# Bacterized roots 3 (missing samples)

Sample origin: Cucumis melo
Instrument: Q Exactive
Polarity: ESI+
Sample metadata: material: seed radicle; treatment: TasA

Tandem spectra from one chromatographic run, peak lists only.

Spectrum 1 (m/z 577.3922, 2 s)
509.2934:10 495.2772:16 493.2614:21 425.2001:12 423.1846:17 411.1834:21 409.1691:49 355.0864:6 343.0862:7 341.1068:8 341.0706:13 339.0915:26 339.0540:10 327.0910:16 325.0753:73 289.0035:12 274.9875:32 273.0075:10 272.9720:21 270.9931:24 268.9769:47 258.9926:17 257.0133:7 256.9770:41 254.9977:57 254.9616:100 240.9819:69 240.9453:7

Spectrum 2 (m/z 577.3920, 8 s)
509.2932:6 495.2791:17 493.2649:26 425.2064:16 423.1848:20 411.1857:13 409.1694:57 359.0820:4 341.1073:12 341.0695:12 339.0914:25 339.0536:8 327.0906:16 325.0755:68 289.0032:11 274.9876:30 273.0085:8 272.9719:24 270.9926:26 268.9768:47 258.9930:13 257.0133:10 256.9771:35 254.9979:63 254.9616:100 240.9820:66 240.9460:6 238.9668:6

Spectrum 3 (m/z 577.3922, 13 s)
509.2902:8 495.2768:16 493.2601:22 425.2009:12 423.1833:19 411.1848:17 409.1687:46 359.0792:6 355.0861:5 341.1062:7 341.0702:14 339.0917:32 339.0541:12 327.0916:13 325.0751:65 289.0035:7 274.9872:31 273.0058:6 272.9720:26 270.9913:25 268.9770:41 258.9923:13 257.0144:7 256.9774:37 254.9977:59 254.9615:100 242.9970:4 240.9818:67

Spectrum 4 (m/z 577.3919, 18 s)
509.2927:13 495.2787:14 493.2631:17 425.1987:9 423.1841:15 411.1838:14 409.1689:49 355.0870:5 341.1066:8 341.0696:10 339.0916:30 339.0531:12 327.0910:16 325.0755:60 289.0038:8 274.9878:25 273.0048:5 272.9713:21 270.9929:20 268.9770:45 258.9929:15 258.9566:5 257.0125:10 256.9770:34 254.9977:57 254.9613:100 240.9823:65 240.9452:6

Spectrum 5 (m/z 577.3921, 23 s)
509.2925:17 495.2758:21 493.2634:33 425.2021:12 423.1833:27 411.1850:18 409.1685:51 359.0804:9 355.0864:7 341.1079:14 341.0692:8 339.0916:40 339.0537:9 327.0901:16 325.0753:70 289.0019:10 274.9882:27 273.0070:5 272.9722:28 270.9926:23 268.9768:50 258.9928:20 258.9561:4 257.0128:14 256.9770:47 254.9977:67 254.9614:100 240.9820:64

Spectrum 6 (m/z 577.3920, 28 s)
509.2879:7 495.2774:25 493.2620:29 425.1993:11 423.1848:21 411.1840:23 409.1689:56 359.0794:6 355.0859:6 341.1064:12 341.0704:9 339.0911:31 339.0540:16 327.0905:12 325.0749:66 289.0029:11 274.9879:25 273.0044:8 272.9718:23 270.9914:18 268.9766:38 258.9933:12 257.0116:9 256.9769:44 255.0231:6 254.9973:62 254.9613:100 240.9819:69

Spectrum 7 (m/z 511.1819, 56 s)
511.1842:30 493.1715:7 316.0952:6 293.0791:100 275.0685:59 249.0892:5 231.0786:12 218.0479:5 164.0374:5 160.0277:7 142.0169:14 124.0061:4

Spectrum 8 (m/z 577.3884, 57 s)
511.2800:11 495.2798:15 493.2641:30 441.1947:8 423.1855:16 411.1828:10 409.1700:45 402.6567:6 355.0120:6 341.1069:13 341.0699:15 339.0917:25 339.0540:8 327.0916:20 325.0758:61 293.0794:12 289.0042:7 274.9874:22 272.9723:25 270.9925:22 269.9539:6 268.9771:38 258.9926:13 257.0113:8 256.9772:36 254.9971:56 254.9613:100 240.9818:53

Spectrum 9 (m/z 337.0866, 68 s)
337.0873:100 319.0780:14 291.0418:13 263.0470:3 247.0515:26 230.0262:5 229.0403:4 107.0485:3 84.1186:2

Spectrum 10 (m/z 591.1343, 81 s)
351.0358:9 323.0196:8 295.0233:5 292.9937:94 275.0188:5 264.9987:13 252.9989:3 236.9832:3 234.9886:43 206.9574:30 190.9625:3 178.9779:9 166.9628:6 148.9522:11 107.0485:100

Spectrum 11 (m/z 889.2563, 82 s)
487.1080:15 459.0766:9 441.1051:17 383.0625:100 381.0676:4 325.0556:4 295.0312:45 281.0312:3 277.0211:41 247.0103:5 239.0212:4 237.0272:16 219.0162:30 201.0056:5 193.0006:16 178.9852:4 177.0053:4 174.9898:4 170.9949:3 107.0485:36 84.9592:4

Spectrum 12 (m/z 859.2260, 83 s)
485.0794:3 457.0760:25 399.0351:20 379.0306:5 353.0290:9 351.0356:23 323.0174:37 295.0241:9 292.9935:100 275.0197:5 264.9975:7 236.9834:5 234.9885:42 216.9776:4 206.9572:13 196.9885:3 178.9776:9 107.0484:39

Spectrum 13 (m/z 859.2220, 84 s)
457.0757:24 399.0346:20 379.0285:4 353.0294:7 351.0353:21 323.0178:34 295.0250:8 292.9935:100 278.9939:3 275.0207:4 264.9982:9 252.9998:3 236.9830:5 234.9885:43 220.9895:3 216.9773:4 206.9573:12 196.9890:4 178.9776:9 148.9528:3 107.0485:36

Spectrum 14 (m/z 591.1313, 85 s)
351.0355:9 323.0143:11 295.0245:4 292.9937:100 275.0194:6 264.9987:14 252.9994:3 234.9886:45 206.9573:30 196.9886:4 178.9776:7 166.9628:5 148.9523:10 107.0485:99

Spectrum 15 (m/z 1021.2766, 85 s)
619.1267:6 457.0766:14 396.0341:3 392.0609:4 351.0353:100 305.0304:18 292.9931:44 289.9710:3 276.9978:4 275.0196:5 234.9884:36 174.9681:11 107.0485:30

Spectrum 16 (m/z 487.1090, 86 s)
441.1033:9 383.0626:69 318.0474:5 295.0318:67 277.0214:50 265.0201:5 247.0105:7 239.0207:9 237.0266:38 219.0163:53 216.9999:6 205.0010:4 201.0060:7 193.0006:25 191.0216:5 189.0060:7 178.9851:4 174.9907:9 170.9953:8 161.0115:5 160.9746:5 158.9958:4 150.9907:6 143.0008:4 116.9852:3 107.0485:100 98.9745:5 84.9592:9

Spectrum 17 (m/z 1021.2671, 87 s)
619.1279:6 457.0766:18 369.0461:4 351.0352:100 337.0185:3 305.0301:18 292.9935:49 291.9850:3 289.9706:5 276.9983:3 275.0196:7 234.9885:33 233.9815:5 174.9679:11 107.0484:32

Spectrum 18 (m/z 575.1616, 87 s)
517.1188:5 441.1048:22 411.0803:5 395.1003:5 383.0626:100 318.0466:5 295.0319:71 277.0212:53 267.0359:7 249.0262:10 239.0207:6 237.0266:24 227.0064:6 219.0162:32 217.0002:5 208.9957:44 201.0057:6 193.0007:24 190.9852:14 189.0061:6 174.9903:7 170.9955:7 169.0006:4 158.9953:5 150.9904:12 132.9799:6 107.0485:63 98.9749:3

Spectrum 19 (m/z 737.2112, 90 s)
603.1606:9 497.1165:12 483.1121:20 469.1217:31 441.1057:26 411.0782:15 353.0737:64 349.0784:4 335.0629:45 318.8802:6 292.9975:4 275.0419:47 273.2350:4 251.0418:6 246.8367:4 233.0325:29 219.0162:50 215.0209:8 177.0060:68 158.9955:100 116.9853:11 107.0485:52 99.9454:4 98.9749:19

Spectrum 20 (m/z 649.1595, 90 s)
603.1519:5 600.3140:3 497.1149:8 483.1146:22 441.1049:22 433.6759:4 381.0690:4 369.1229:3 353.0735:63 335.0629:33 307.0691:7 275.0423:41 263.8850:4 261.0276:4 251.0424:7 233.0312:26 219.0166:39 177.0061:49 158.9955:100 116.9854:15 107.0485:46 98.9745:24

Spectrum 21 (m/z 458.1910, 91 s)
458.1896:100 352.1485:24 350.1340:4 284.1740:64 283.1660:10 282.1572:3 234.9885:3 179.0468:4 177.1249:46 176.1172:11 174.0755:3 162.0206:3 107.0484:10

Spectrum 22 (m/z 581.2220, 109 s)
303.1396:100 303.0674:17 302.0724:5 301.0711:31

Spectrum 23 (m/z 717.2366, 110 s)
439.1548:100 333.1136:8 309.0927:13 301.0716:9 185.0409:15 171.0617:75 129.0303:4 107.0485:67

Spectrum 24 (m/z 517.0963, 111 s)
495.9789:3 323.0199:14 309.0421:6 293.0246:5 292.9934:98 292.9607:7 289.0366:9 236.9844:7 234.9885:49 196.9887:8 178.9775:16 162.9829:3 107.0485:100

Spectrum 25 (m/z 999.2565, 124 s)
499.0877:4 393.0455:100 347.0381:4 333.0240:4 295.0092:12 276.9988:21 258.9887:10 234.9891:4 230.9937:6 228.9781:3 216.9783:32 198.9681:5 188.9832:4 186.9676:4 174.9676:22 107.0485:10

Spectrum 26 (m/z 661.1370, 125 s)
393.0455:100 375.0344:7 347.0409:8 333.0238:7 295.0091:19 291.0143:4 276.9984:44 275.9909:7 273.0061:4 258.9887:20 234.9879:9 230.9940:10 228.9792:5 216.9781:60 203.0003:3 200.9838:5 198.9675:10 188.9831:10 187.0048:5 186.9679:7 174.9677:50 150.9683:4 132.9578:5 107.0484:43

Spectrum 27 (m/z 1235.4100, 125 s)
629.2009:96 361.1083:100 245.0617:63 107.0485:30 91.8693:4

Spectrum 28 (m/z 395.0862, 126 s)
317.0537:25 279.0036:8 275.0418:40 257.0313:40 247.0506:8 233.0316:32 229.0374:12 219.0160:35 218.9790:40 216.9785:8 215.0226:10 201.0052:57 191.0213:59 190.9848:8 189.0434:10 188.9691:12 177.0061:31 176.9678:52 174.9680:15 173.0111:100 158.9953:36 149.0117:16 148.9745:8 134.9960:14 131.0005:34 116.9857:27 112.9908:12 98.9751:27

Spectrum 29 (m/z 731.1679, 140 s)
625.1206:10 395.0766:15 391.0909:30 377.0753:36 353.0630:12 349.0761:28 345.0460:9 331.0688:25 329.0643:24 317.0532:79 303.0373:11 299.0528:12 275.0419:57 261.0267:23 257.0316:67 247.0481:8 243.0164:9 233.0312:46 219.0163:50 201.0054:59 191.0211:55 177.0058:26 173.0109:100 158.9955:24 131.0005:19 121.0277:20 116.9854:14 98.9748:22

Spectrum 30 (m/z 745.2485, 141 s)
745.2496:82 698.1677:7 391.0505:14 361.1080:98 251.9805:6 245.0864:6 245.0614:100 214.9822:7 172.9727:7 117.0114:6 107.0484:41

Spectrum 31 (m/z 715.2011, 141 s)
715.1993:37 671.2117:8 361.1081:100 245.0618:96 157.0468:3 107.0485:22

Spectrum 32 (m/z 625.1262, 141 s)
463.2466:6 411.8526:7 377.0756:11 349.0780:22 331.0687:19 323.0254:7 317.0520:40 307.0670:7 275.0426:45 261.0271:18 257.0312:40 251.0442:8 247.0467:11 233.0311:33 219.0159:38 215.0212:13 201.0062:52 191.0214:55 177.0061:33 173.0111:100 158.9953:17 131.0007:23 116.9850:10 112.9902:15 108.0519:36 107.0485:95 98.9748:26

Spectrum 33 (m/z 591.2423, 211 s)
379.1594:4 378.1512:20 377.1432:100 244.0948:5 243.0863:25

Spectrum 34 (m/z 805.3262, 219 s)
759.3227:100 745.3077:73 717.3117:79 699.3026:28 555.2664:11 537.2494:14 528.7462:8 519.2413:8 459.2063:15 441.1941:26 433.1877:13 417.1898:8 415.1782:19 401.1613:9 399.1834:8 385.1163:19 367.1047:11 359.1013:11 341.0900:27 340.0781:9 253.0746:8 241.0737:10 239.0592:12 237.0264:76 219.0161:61 215.0577:18 213.0428:18 197.0475:14

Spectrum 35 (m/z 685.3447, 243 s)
685.3441:100 592.4948:4 410.8608:4 351.1397:10 218.0332:4 109.1005:11

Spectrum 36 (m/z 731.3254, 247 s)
731.3265:100 726.3494:7 703.3334:79 685.3201:36 637.3006:6 564.2982:5 559.2938:16 541.2804:96 539.2623:6 523.2696:36 505.2556:4 441.1918:14 385.1153:12 367.1054:11 311.1160:4 293.1040:5 275.0941:5 259.0833:5 253.0729:8 241.0735:14 239.0578:12 237.0263:34 223.0629:6 219.0170:26 189.0063:4 116.9853:4 110.9754:4 98.9750:9

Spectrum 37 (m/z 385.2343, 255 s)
385.2387:100 367.2242:57 349.2136:20 343.2245:28 341.2094:16 339.2310:24 325.2144:71 307.2042:37 263.1772:17 249.1625:18 223.1471:32 209.1316:23 189.1263:38 187.1105:22 179.1057:19 171.1158:19 159.1158:24 157.1003:20 147.1160:36 145.1003:27 137.0949:20 135.0792:25 121.1005:16 119.0848:15 109.1003:20 107.0848:17 99.0799:24 97.0642:17

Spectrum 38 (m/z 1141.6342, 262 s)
780.6874:6 691.7081:4 583.3191:59 582.3058:17 581.3054:100 581.2136:6 533.1508:4 523.2985:48 522.2871:14 521.2848:61 339.7774:4 161.1118:4

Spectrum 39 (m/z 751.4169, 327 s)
751.4225:100 596.4722:5 473.2013:26 451.2191:15 417.1741:2 323.1938:32 196.9936:8 184.0721:5 156.9628:24 124.9367:6 107.0849:1 95.0849:1 93.0696:1 81.0696:1 79.0541:1

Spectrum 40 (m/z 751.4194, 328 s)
751.4224:100 596.4722:6 473.2009:26 451.2188:14 417.1750:2 323.1937:30 196.9937:7 184.0723:5 156.9627:20 124.9368:5 95.0848:1 93.0693:1 81.0695:1 79.0539:1

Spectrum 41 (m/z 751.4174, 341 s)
751.4232:100 596.4717:6 473.2009:28 451.2190:15 417.1779:2 323.1937:31 196.9936:7 156.9628:23 124.9367:6 121.1007:1 107.0849:1 95.0852:1 93.0695:1 81.0697:1

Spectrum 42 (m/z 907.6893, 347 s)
747.5583:9 601.4819:95 475.3925:6 433.2959:58 339.0905:6 325.0760:12 307.2103:14 297.0987:9 283.0831:13 281.1033:18 268.9754:9 267.0873:18 254.9974:8 254.9603:19 248.9902:9 247.0106:31 240.9820:13 239.1110:11 232.9944:21 230.9790:8 229.0002:100 214.9849:36 213.0052:26 198.9902:7 197.0103:15 171.0125:21 155.0185:6 147.1193:10

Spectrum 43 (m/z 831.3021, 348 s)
831.3028:36 553.0794:21 491.1585:11 489.1446:7 403.0730:100 385.0630:3 295.1472:8

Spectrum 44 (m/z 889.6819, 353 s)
873.6414:6 803.5615:6 385.3826:9 315.3063:12 258.9561:5 240.9454:7 231.2131:16 217.1968:27 170.1347:18 165.1303:6 161.1345:8 147.1190:100 133.1036:17 131.0874:5 128.0880:6 119.0882:9 117.0724:10 116.0521:6 115.0930:7 114.0724:6 105.0723:29 95.0154:6 93.0362:45 91.0568:76 83.0854:9 79.0207:9 77.0414:16 75.0259:23

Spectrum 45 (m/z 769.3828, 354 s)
657.3897:100 435.2775:3 397.1750:4 341.1511:33 323.1415:33 295.1467:21 253.0996:5 248.9898:7 247.0103:23 232.9957:10 230.9798:5 229.0002:56 214.9842:30 213.0053:18 198.9895:6 197.0105:8

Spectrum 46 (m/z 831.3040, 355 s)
831.3061:31 750.3868:4 659.4474:5 575.3162:6 553.0787:21 491.1605:10 489.1435:9 403.0729:100 365.1944:5 341.1533:5 323.1431:5 306.0483:3 299.7646:3 295.1472:7 124.0860:6 95.0848:3

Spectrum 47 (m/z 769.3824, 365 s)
657.3896:100 341.1513:35 323.1408:28 295.1468:27 267.0874:3 253.0999:4 248.9900:6 247.0106:26 232.9950:14 231.0155:4 230.9797:7 229.0001:78 214.9845:29 213.0053:22 198.9895:9 197.0103:13

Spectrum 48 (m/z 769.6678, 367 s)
769.6687:97 657.5013:4 657.3906:85 512.1061:3 490.6787:3 435.2732:6 424.1933:3 424.1262:4 407.4412:3 341.1517:28 323.1413:28 295.1458:19 253.1011:5 252.0162:4 248.9896:11 247.0107:29 232.9953:22 231.0165:4 230.9799:9 229.0001:100 214.9847:43 213.0055:25 210.9896:3 198.9893:11 197.0105:13

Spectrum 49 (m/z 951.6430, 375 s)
951.6464:100 905.6042:7 784.4285:5 695.4055:12 315.1924:6 300.0432:4 147.1191:9 139.8699:4 124.1199:4 105.0727:7 93.0362:10 91.0566:12 85.1008:4 77.0412:6

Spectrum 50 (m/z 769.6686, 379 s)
769.6697:76 657.5001:3 657.3899:48 341.1507:17 323.1403:13 295.1462:16 281.1059:3 253.0989:3 252.0155:4 248.9890:10 247.0101:36 232.9948:24 230.9798:7 229.0000:100 216.9991:3 214.9845:42 213.0053:27 198.9898:11 197.0102:13

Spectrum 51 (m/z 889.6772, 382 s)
873.6440:7 385.3850:12 315.3072:17 258.9556:6 254.9615:6 240.2132:6 231.2123:13 217.1969:31 199.1846:6 170.1351:15 165.1292:9 161.1342:12 147.1191:100 133.1032:26 131.0881:7 129.1086:7 119.0879:10 117.0721:10 116.0519:9 114.0726:16 105.0723:34 95.0154:11 93.0361:66 91.0568:100 83.0851:12 79.0206:14 77.0415:22 75.0258:27
